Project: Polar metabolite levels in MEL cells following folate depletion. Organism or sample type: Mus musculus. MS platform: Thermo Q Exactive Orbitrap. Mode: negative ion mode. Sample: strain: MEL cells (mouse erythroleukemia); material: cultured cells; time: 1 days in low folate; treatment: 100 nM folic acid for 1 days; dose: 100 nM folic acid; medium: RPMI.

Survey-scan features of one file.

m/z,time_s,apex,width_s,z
90.972,982,3.7e5,9,-
101.025,984,2.7e5,20,-
135.030,984,1.8e5,20,-
134.048,984,4.9e4,29,-
125.901,984,2.4e4,30,-
130.088,988,1.2e5,9,-
88.004,990,1.1e5,181,-
84.009,991,5.1e5,24,-
116.929,991,3.9e5,12,-
154.948,991,7.5e4,125,-
135.030,994,1.7e5,8,-
96.978,994,1.1e5,9,-
134.048,1002,5.0e4,9,-
84.009,1005,5.3e5,30,-
90.972,1006,3.8e5,21,-
129.020,1012,4.9e5,9,-
117.020,1012,2.3e5,12,-
134.048,1012,4.5e4,24,-
105.020,1014,2.0e5,15,-
90.972,1015,3.7e5,9,-
135.030,1017,1.8e5,92,-
196.904,1018,3.3e4,130,-
96.970,1020,3.9e5,27,-
329.926,1020,3.4e4,166,-
125.900,1020,2.8e4,18,-
116.036,1021,8.9e4,150,-
414.847,1021,2.7e4,163,-
90.972,1024,3.7e5,14,-
95.980,1024,1.7e5,20,-
125.900,1024,2.8e4,21,-
96.978,1026,1.1e5,33,-
110.025,1030,2.6e5,33,-
111.009,1030,2.6e5,65,-
105.020,1030,2.0e5,35,-
130.088,1030,1.4e5,68,-
101.025,1032,2.7e5,57,-
134.048,1033,4.6e4,14,-
406.904,1035,1.2e5,202,-
90.972,1036,3.7e5,8,-
350.862,1036,3.5e4,106,-
134.048,1041,5.2e4,15,-
125.901,1041,2.5e4,18,-
95.980,1042,1.6e5,8,-
110.025,1044,2.5e5,26,-
110.025,1046,2.8e5,5,-
314.887,1046,9.4e4,171,-
96.970,1047,3.9e5,51,-
407.904,1047,2.8e4,104,-
90.972,1049,3.7e5,24,-
328.926,1049,2.0e5,210,-
76.970,1052,1.5e5,54,-
99.009,1053,1.6e5,57,-
120.973,1055,2.4e5,139,-
125.900,1056,2.5e4,15,-
250.948,1059,2.1e5,187,-
392.865,1061,3.9e4,134,-
95.980,1062,1.6e5,21,-
94.984,1062,2.4e4,32,-
116.929,1064,4.1e5,60,-
130.088,1067,1.4e5,9,-
90.972,1068,3.6e5,20,-
129.020,1070,4.4e5,18,-
111.057,1070,2.4e4,59,-
120.973,1073,2.5e5,8,-
110.025,1074,2.5e5,15,-
122.968,1074,1.7e5,217,-
105.020,1076,1.8e5,38,-
254.920,1077,1.1e5,140,-
332.898,1077,4.5e4,127,-
251.948,1077,2.3e4,124,-
112.936,1079,6.5e4,210,-
172.971,1080,3.2e5,198,-
99.009,1080,1.5e5,32,-
95.980,1082,1.6e5,12,-
134.048,1082,4.8e4,33,-
117.929,1083,5.7e4,56,-
90.972,1085,3.3e5,9,-
139.052,1085,3.5e4,278,-
276.902,1088,3.6e4,74,-
116.929,1091,4.4e5,17,-
114.952,1092,5.9e4,229,-
154.973,1092,2.9e4,62,-
135.030,1095,1.5e5,11,-
336.870,1095,3.3e4,151,-
354.880,1100,6.2e4,146,-
175.025,1104,4.6e5,25,-
101.025,1104,2.6e5,12,-
122.968,1106,2.4e5,24,-
135.030,1106,1.6e5,12,-
294.913,1106,3.6e4,53,-
96.970,1107,3.6e5,23,-
116.929,1109,3.7e5,8,-
105.020,1109,1.8e5,12,-
156.909,1109,1.8e5,26,-
154.960,1109,9.3e4,177,-
158.909,1109,5.9e4,27,-
110.025,1110,2.6e5,24,-
160.910,1110,6.0e4,30,-
376.862,1110,5.4e4,92,-
157.910,1110,4.4e4,26,-
129.020,1112,4.4e5,38,-
136.041,1112,1.2e5,139,-
146.966,1113,3.7e5,21,-
118.009,1113,2.7e4,118,-
116.929,1115,3.5e5,12,-
316.895,1115,3.6e4,23,-
355.880,1115,2.6e4,8,-
194.953,1116,8.9e4,74,-
388.866,1116,4.3e4,9,-
500.817,1116,3.1e4,10,-
382.867,1116,2.8e4,9,-
300.918,1116,2.7e4,14,-
448.838,1116,2.7e4,6,-
391.869,1118,3.0e4,6,-
441.847,1118,2.7e4,6,-
488.830,1118,2.6e4,9,-
371.872,1118,2.5e4,8,-
338.886,1118,2.4e4,8,-
356.886,1119,4.0e4,6,-
125.901,1119,2.4e4,19,-
112.986,1121,1.1e5,62,-
662.774,1121,4.7e4,7,-
503.825,1121,4.2e4,7,-
682.773,1121,4.1e4,9,-
134.986,1122,1.9e5,29,-
121.030,1122,1.5e5,98,-
140.966,1122,9.9e4,18,-
178.976,1122,6.2e4,13,-
629.788,1122,4.4e4,9,-
746.753,1122,4.3e4,7,-
222.915,1124,2.4e5,13,-
124.041,1124,1.2e5,292,-
180.958,1124,1.1e5,16,-
716.760,1124,2.4e4,7,-
128.036,1125,5.4e5,14,-
200.958,1125,4.6e5,17,-
156.943,1125,3.3e5,21,-
204.914,1125,1.3e5,52,-
138.942,1125,8.2e4,19,-
129.020,1127,4.2e5,28,-
266.930,1127,3.9e5,19,-
105.020,1127,2.1e5,23,-
262.908,1127,1.4e5,19,-
101.981,1127,8.9e4,21,-
110.025,1128,3.2e5,23,-
101.025,1128,2.8e5,28,-
135.030,1128,2.0e5,26,-
99.009,1128,1.8e5,85,-
136.041,1128,1.4e5,10,-
96.978,1128,1.3e5,59,-
116.072,1128,1.2e5,470,-
350.871,1128,1.1e5,10,-
334.917,1128,1.0e5,6,-
328.880,1130,1.7e5,16,-
140.934,1130,1.0e5,14,-
232.925,1130,9.1e4,7,-
352.895,1130,6.5e4,6,-
102.990,1131,4.1e5,10,-
333.899,1131,3.1e5,38,-
112.988,1131,7.7e4,52,-
715.758,1132,1.6e5,18,-
111.009,1134,2.9e5,46,-
644.788,1134,2.1e5,10,-
122.961,1134,1.7e5,18,-
403.878,1134,1.2e5,11,-
250.940,1134,1.2e5,14,-
472.850,1134,1.1e5,9,-
485.840,1134,1.0e5,9,-
306.922,1135,3.2e5,50,-
397.861,1135,2.8e5,6,-
344.878,1135,2.1e5,18,-
123.012,1135,1.5e5,14,-
101.019,1135,9.0e4,13,-
100.982,1137,3.2e5,20,-
294.890,1137,2.6e5,9,-
664.784,1137,2.4e5,7,-
291.896,1137,2.2e5,20,-
188.956,1137,2.0e5,34,-
485.855,1137,1.6e5,34,-
182.924,1137,1.2e5,17,-
412.887,1137,1.1e5,11,-
80.965,1137,7.7e4,397,-
655.293,1138,3.5e5,10,-
124.002,1138,2.9e5,35,-
940.697,1138,2.8e5,13,-
311.892,1138,2.5e5,13,-
770.752,1138,1.6e5,9,-
355.903,1140,4.8e5,7,-
378.887,1140,3.7e5,38,-
188.928,1140,3.0e5,33,-
180.927,1140,3.0e5,35,-
923.368,1140,2.6e5,14,-
966.686,1140,2.3e5,16,-
648.790,1140,2.0e5,14,-
188.870,1140,1.7e5,31,-
364.874,1140,1.6e5,14,-
228.839,1140,1.6e5,40,-
164.965,1141,4.6e5,31,-
419.868,1141,3.5e5,27,-
366.886,1141,3.0e5,28,-
417.861,1141,2.8e5,20,-
402.373,1141,2.8e5,28,-
354.894,1141,2.5e5,31,-
803.742,1141,2.5e5,23,-
294.882,1141,1.9e5,34,-
189.011,1141,1.6e5,28,-
227.948,1141,1.5e5,14,-
91.745,1141,9.8e4,13,-
951.695,1142,4.3e5,17,-
548.830,1142,4.2e5,30,-
367.859,1142,3.4e5,31,-
588.837,1142,3.3e5,31,-
303.910,1142,2.9e5,28,-
293.920,1142,2.4e5,26,-
296.920,1142,2.3e5,26,-
188.853,1142,2.1e5,37,-
228.818,1142,2.1e5,17,-
877.966,1142,2.0e5,8,-
229.024,1142,1.9e5,33,-
352.863,1142,1.8e5,34,-
87.974,1142,1.8e5,27,-
186.973,1142,1.6e5,40,-
100.041,1142,1.4e5,80,-
83.726,1142,1.3e5,33,-
334.694,1142,1.2e5,26,-
99.747,1142,1.2e5,14,-
754.757,1144,5.6e5,18,-
122.972,1144,5.5e5,37,-
449.862,1144,4.2e5,10,-
256.927,1144,3.7e5,33,-
246.898,1144,2.9e5,26,-
362.892,1144,2.6e5,33,-
439.864,1144,2.3e5,35,-
383.890,1144,2.2e5,37,-
187.956,1144,2.0e5,35,-
253.928,1144,1.9e5,30,-
359.893,1144,1.4e5,37,-
673.800,1145,5.1e5,11,-
984.180,1145,4.9e5,26,2
931.363,1145,4.8e5,13,-
315.402,1145,4.3e5,24,-
271.938,1145,3.3e5,14,-
70.313,1145,3.0e5,23,-
85.752,1145,2.6e5,26,-
782.082,1145,2.4e5,26,-
817.736,1145,2.3e5,20,-
122.922,1145,2.3e5,31,-
76.199,1145,2.2e5,26,-
82.087,1145,2.2e5,30,-
161.976,1145,2.2e5,17,-
478.859,1145,2.1e5,45,-
70.312,1145,2.1e5,28,-
93.861,1145,1.8e5,21,-
87.973,1145,1.7e5,27,-
100.952,1145,1.4e5,34,-
620.816,1147,5.4e5,18,-
91.638,1147,5.1e5,26,-
909.372,1147,4.6e5,24,-
79.865,1147,4.4e5,27,-
134.973,1147,4.3e5,37,-
567.832,1147,4.2e5,14,-
601.807,1147,4.1e5,13,-
726.781,1147,4.1e5,24,-
205.966,1147,4.1e5,17,-
183.984,1147,4.1e5,24,-
454.353,1147,4.0e5,24,2
420.866,1147,3.8e5,27,-
590.817,1147,3.7e5,24,-
600.818,1147,3.6e5,24,-
76.200,1147,3.2e5,21,-
966.352,1147,3.1e5,20,-
156.955,1147,3.0e5,26,-
979.682,1147,2.8e5,26,-
626.131,1147,2.8e5,24,-
397.861,1147,2.7e5,14,-
73.977,1147,2.5e5,27,-
558.819,1147,1.9e5,26,-
150.963,1147,1.9e5,11,-
93.860,1147,1.8e5,20,-
402.886,1147,1.8e5,31,-
85.751,1147,1.8e5,26,-
123.005,1147,1.7e5,28,-
392.856,1147,1.4e5,10,-
97.526,1147,1.3e5,16,-
97.525,1147,1.2e5,17,-
81.346,1147,9.6e4,10,-
904.203,1148,3.7e5,16,-
190.955,1148,3.7e5,33,-
103.414,1148,3.6e5,21,-
813.741,1148,3.4e5,21,-
505.835,1148,2.9e5,34,-
146.980,1148,2.8e5,23,-
286.891,1148,2.5e5,16,-
538.822,1148,2.4e5,20,-
967.186,1148,2.2e5,13,-
100.219,1148,1.6e5,30,-
555.828,1148,1.4e5,14,-
75.940,1148,1.2e5,13,-
817.404,1149,5.6e5,18,-
167.961,1149,5.5e5,41,-
697.110,1149,5.3e5,18,3
779.765,1149,5.2e5,20,-
896.042,1149,4.2e5,24,-
356.905,1149,3.9e5,34,-
707.775,1149,3.7e5,24,-
919.705,1149,3.3e5,13,-
73.978,1149,3.3e5,26,-
347.865,1149,3.2e5,31,-
909.713,1149,3.1e5,26,-
628.832,1149,1.6e5,18,-
335.100,1149,1.4e5,14,-
99.748,1149,1.3e5,18,-
175.025,1151,5.4e5,6,-
768.087,1151,4.8e5,16,-
527.331,1151,4.6e5,28,-
489.855,1151,4.2e5,30,-
719.434,1151,4.0e5,23,-
79.864,1151,3.8e5,24,-
334.881,1151,3.7e5,31,-
168.962,1151,3.4e5,43,-
812.750,1151,3.3e5,20,-
313.919,1151,3.3e5,26,-
145.979,1151,3.1e5,41,-
202.953,1151,3.0e5,34,-
103.412,1151,2.8e5,24,-
852.725,1151,2.7e5,28,-
788.740,1151,2.4e5,14,-
82.086,1151,2.3e5,28,-
261.918,1151,2.0e5,17,-
250.940,1151,2.0e5,21,-
229.045,1151,1.9e5,23,-
314.919,1151,1.8e5,35,-
401.135,1151,1.3e5,10,-
244.964,1152,2.1e5,33,-
468.857,1152,1.7e5,30,-
581.317,1152,1.6e5,7,-
228.815,1152,1.6e5,14,-
228.942,1154,5.4e5,40,-
188.947,1154,5.3e5,40,-
944.362,1154,3.9e5,20,3
372.895,1154,3.2e5,50,-
706.786,1154,2.9e5,27,-
347.909,1154,2.8e5,11,-
720.770,1154,2.7e5,27,-
142.983,1154,2.3e5,34,-
399.872,1154,2.2e5,28,-
687.284,1154,1.7e5,9,-
96.978,1154,1.5e5,76,-
91.745,1154,1.1e5,10,-
185.976,1154,1.1e5,11,-
270.929,1155,3.6e5,37,-
344.879,1155,3.4e5,11,-
95.980,1155,2.0e5,142,-
188.855,1155,1.6e5,20,-
386.882,1157,3.4e5,41,-
311.892,1157,2.1e5,21,-
291.896,1158,2.8e5,20,-
450.843,1158,1.8e5,14,-
189.008,1158,1.8e5,37,-
150.963,1158,1.7e5,13,-
211.953,1159,3.4e5,34,-
346.889,1159,1.7e5,13,-
412.887,1161,1.6e5,17,-
131.968,1161,1.1e5,14,-
240.950,1161,9.1e4,14,-
452.854,1162,2.5e5,41,-
438.867,1162,2.0e5,18,-
664.784,1162,1.2e5,10,-
166.950,1162,9.4e4,17,-
364.875,1164,2.3e5,21,-
246.930,1164,1.6e5,13,-
262.908,1164,1.2e5,24,-
188.871,1164,1.2e5,11,-
232.925,1164,1.2e5,7,-
332.902,1165,1.8e5,19,-
417.858,1165,1.1e5,10,-
885.699,1165,1.0e5,9,-
258.910,1165,9.3e4,10,-
122.960,1165,8.0e4,9,-
205.975,1165,7.0e4,11,-
693.767,1166,2.4e5,13,-
328.880,1166,1.6e5,21,-
180.958,1166,1.1e5,17,-
434.845,1166,9.9e4,14,-
958.683,1166,9.8e4,4,-
688.769,1166,9.0e4,10,-
673.771,1168,2.6e5,11,1
746.749,1168,2.6e5,14,-
567.804,1168,2.5e5,13,-
799.732,1168,1.8e5,17,1
620.787,1169,3.3e5,11,-
640.783,1169,3.0e5,9,-
587.800,1169,2.7e5,13,-
726.753,1169,2.0e5,14,-
222.916,1169,1.9e5,17,-
121.030,1169,1.5e5,79,-
832.717,1169,1.4e5,11,-
124.041,1169,1.4e5,96,-
668.767,1169,1.2e5,9,-
759.415,1169,9.2e4,7,-
